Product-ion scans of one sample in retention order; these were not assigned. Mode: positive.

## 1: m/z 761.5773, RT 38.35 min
|mass|height|
|:---|:---|
|282.0522|100|
|283.0521|75|

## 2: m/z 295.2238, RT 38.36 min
|mass|height|
|:---|:---|
|81.0371|8|
|93.0694|4|
|172.0815|18|
|199.0306|100|
|201.0417|77|
|207.0325|20|
|254.1469|22|

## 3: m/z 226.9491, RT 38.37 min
|mass|height|
|:---|:---|
|90.9785|35|
|100.1113|9|
|184.0976|100|
|198.0949|13|
|209.1649|27|

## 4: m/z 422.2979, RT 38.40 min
|mass|height|
|:---|:---|
|57.0407|2|
|71.0861|12|
|89.0644|3|
|127.1061|10|
|130.1608|14|
|133.9883|7|
|149.0222|37|
|422.2940|100|

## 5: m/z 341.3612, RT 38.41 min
|mass|height|
|:---|:---|
|57.0378|2|
|57.0720|2|
|91.0525|6|
|151.0524|2|
|152.0617|19|
|153.0693|4|
|165.0705|15|
|167.0857|7|
|168.0579|6|
|177.1495|3|
|202.0862|3|
|215.0196|7|
|228.0854|6|
|228.0989|2|
|229.0414|10|
|233.0321|3|
|256.0552|2|
|341.3593|100|

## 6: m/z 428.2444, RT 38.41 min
|mass|height|
|:---|:---|
|135.1177|19|
|174.0135|11|
|185.1120|5|
|248.0885|6|
|340.3587|15|
|343.2276|100|
|428.2468|62|

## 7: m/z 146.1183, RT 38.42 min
|mass|height|
|:---|:---|
|56.0606|8|
|57.9394|37|
|59.9307|100|
|60.9397|4|
|60.9445|9|
|65.0412|9|
|100.9533|27|
|128.0689|13|

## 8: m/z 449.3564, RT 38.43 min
|mass|height|
|:---|:---|
|57.0732|28|
|71.0870|4|
|198.2249|14|
|222.1425|29|
|449.3497|100|

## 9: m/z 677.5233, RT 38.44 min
|mass|height|
|:---|:---|
|631.5499|87|
|659.5692|100|
|659.5892|56|

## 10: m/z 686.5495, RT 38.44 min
|mass|height|
|:---|:---|
|147.0686|39|
|221.0845|38|
|223.0791|23|
|267.0009|27|
|281.0450|45|
|341.0246|24|
|342.0132|43|
|343.0112|100|
|355.0728|48|
|356.0779|82|
|357.0705|34|
|402.9942|26|
|429.0931|77|
|430.0915|24|
|430.1057|27|
|431.0869|64|
|523.4719|76|
|686.5433|20|

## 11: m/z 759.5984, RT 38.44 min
|mass|height|
|:---|:---|
|147.0662|30|
|207.0232|29|
|208.0295|12|
|221.0766|36|
|281.0384|24|
|281.0556|90|
|282.0498|89|
|341.0295|8|
|355.0565|23|
|368.2752|31|
|415.0383|33|
|429.0898|13|
|430.0786|51|
|503.3575|9|
|504.0780|69|
|504.1168|27|
|759.6057|100|

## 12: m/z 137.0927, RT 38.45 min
|mass|height|
|:---|:---|
|65.0424|41|
|66.0461|41|
|67.0471|21|
|77.0369|100|
|79.0529|23|
|91.0552|16|
|110.0113|80|
|120.0828|28|
|121.0769|9|
|121.0846|19|

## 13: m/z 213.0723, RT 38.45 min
|mass|height|
|:---|:---|
|80.0467|4|
|132.0606|8|
|140.0491|11|
|152.0471|4|
|169.0740|14|
|179.0583|12|
|184.0832|7|
|194.0661|7|
|195.0814|18|
|196.0872|100|
|197.0946|70|
|211.0983|48|

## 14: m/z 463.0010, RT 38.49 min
|mass|height|
|:---|:---|
|57.0737|2|
|80.9526|6|
|133.9858|8|
|174.0117|21|
|326.9864|6|
|376.3945|40|
|463.0056|100|

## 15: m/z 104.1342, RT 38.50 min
|mass|height|
|:---|:---|
|56.0554|10|
|58.0647|8|
|58.0711|61|
|59.0702|100|
|59.9297|5|
|71.0710|23|
|73.0826|29|
|75.1015|84|

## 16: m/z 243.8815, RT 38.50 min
|mass|height|
|:---|:---|
|57.9390|42|
|105.0681|11|
|107.9724|35|
|174.8663|91|
|215.8944|33|
|226.0799|100|
|226.1013|17|
|226.1247|17|

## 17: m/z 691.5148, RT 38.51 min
|mass|height|
|:---|:---|
|421.2734|2|
|463.2994|2|
|523.4413|6|
|691.5055|100|

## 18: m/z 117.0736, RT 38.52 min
|mass|height|
|:---|:---|
|57.0711|5|
|57.9401|13|
|59.9343|29|
|70.0678|100|
|71.0744|14|
|72.0487|12|
|75.9244|15|

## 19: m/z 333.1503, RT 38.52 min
|mass|height|
|:---|:---|
|58.0696|2|
|65.0401|2|
|91.0519|25|
|92.0592|24|
|95.0822|5|
|98.9816|21|
|107.9647|18|
|121.1001|15|
|190.0455|15|
|207.0293|8|
|241.2748|13|
|246.2287|48|
|248.0868|20|
|273.2274|42|
|333.1469|100|

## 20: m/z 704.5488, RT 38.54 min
|mass|height|
|:---|:---|
|704.4565|13|
|704.5413|100|
|704.6284|27|
|704.7823|2|

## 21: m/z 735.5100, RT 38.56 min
|mass|height|
|:---|:---|
|153.0485|10|
|405.2978|17|
|477.2742|18|
|477.2957|18|
|563.3279|62|
|563.3542|30|
|563.3732|47|
|577.3604|20|
|689.4902|100|
|735.5170|11|

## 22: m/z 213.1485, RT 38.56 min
|mass|height|
|:---|:---|
|140.0483|10|
|145.0715|15|
|146.0864|8|
|169.0757|21|
|170.0836|16|
|173.0959|6|
|179.0507|7|
|179.0613|7|
|183.0774|9|
|184.0870|9|
|194.0614|18|
|195.0791|9|
|195.0949|7|
|196.0867|100|
|197.0912|46|
|210.0842|5|
|211.0975|59|

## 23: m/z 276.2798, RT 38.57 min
|mass|height|
|:---|:---|
|71.0667|21|
|91.0510|32|
|115.0960|37|
|122.9716|9|
|171.1260|33|
|203.0504|42|
|203.0595|24|
|276.2810|100|

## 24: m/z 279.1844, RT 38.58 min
|mass|height|
|:---|:---|
|65.0419|4|
|93.0339|4|
|121.0277|9|
|149.0245|100|
|171.0360|4|
|173.0514|5|
|201.0472|47|

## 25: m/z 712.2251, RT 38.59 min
|mass|height|
|:---|:---|
|81.0695|100|

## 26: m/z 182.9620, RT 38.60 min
|mass|height|
|:---|:---|
|51.9457|24|
|55.9370|15|
|56.9472|19|
|62.9646|21|
|67.9357|7|
|77.0435|37|
|80.9738|67|
|83.9342|11|
|89.0367|18|
|96.9366|39|
|97.9672|25|
|98.9855|100|
|115.0566|99|
|128.0552|19|
|142.0659|15|
|154.0621|20|
|167.0723|16|
|168.0672|48|

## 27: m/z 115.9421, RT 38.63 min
|mass|height|
|:---|:---|
|55.0576|8|
|57.9387|28|
|70.0663|100|
|73.9268|10|
|74.9356|10|
|74.9410|9|
|79.0505|6|
|97.0907|6|

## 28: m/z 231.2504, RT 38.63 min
|mass|height|
|:---|:---|
|65.0389|17|
|91.0552|39|
|149.0682|100|
|214.1001|60|

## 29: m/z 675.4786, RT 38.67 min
|mass|height|
|:---|:---|
|545.4537|100|

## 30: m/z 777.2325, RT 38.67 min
|mass|height|
|:---|:---|
|207.0353|18|
|223.0726|14|
|281.0563|16|
|282.0456|27|
|297.0768|27|
|341.0073|71|
|342.0205|18|
|355.0670|63|
|356.0676|30|
|371.0876|43|
|371.1049|55|
|372.0868|28|
|372.1037|25|
|430.0750|40|
|503.1120|29|
|504.1088|100|
|605.4043|16|
|621.3770|32|

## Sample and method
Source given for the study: vinegar
Acquired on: Agilent 5977B,  TripleTOF5600
Material: commercial vinegar
Title: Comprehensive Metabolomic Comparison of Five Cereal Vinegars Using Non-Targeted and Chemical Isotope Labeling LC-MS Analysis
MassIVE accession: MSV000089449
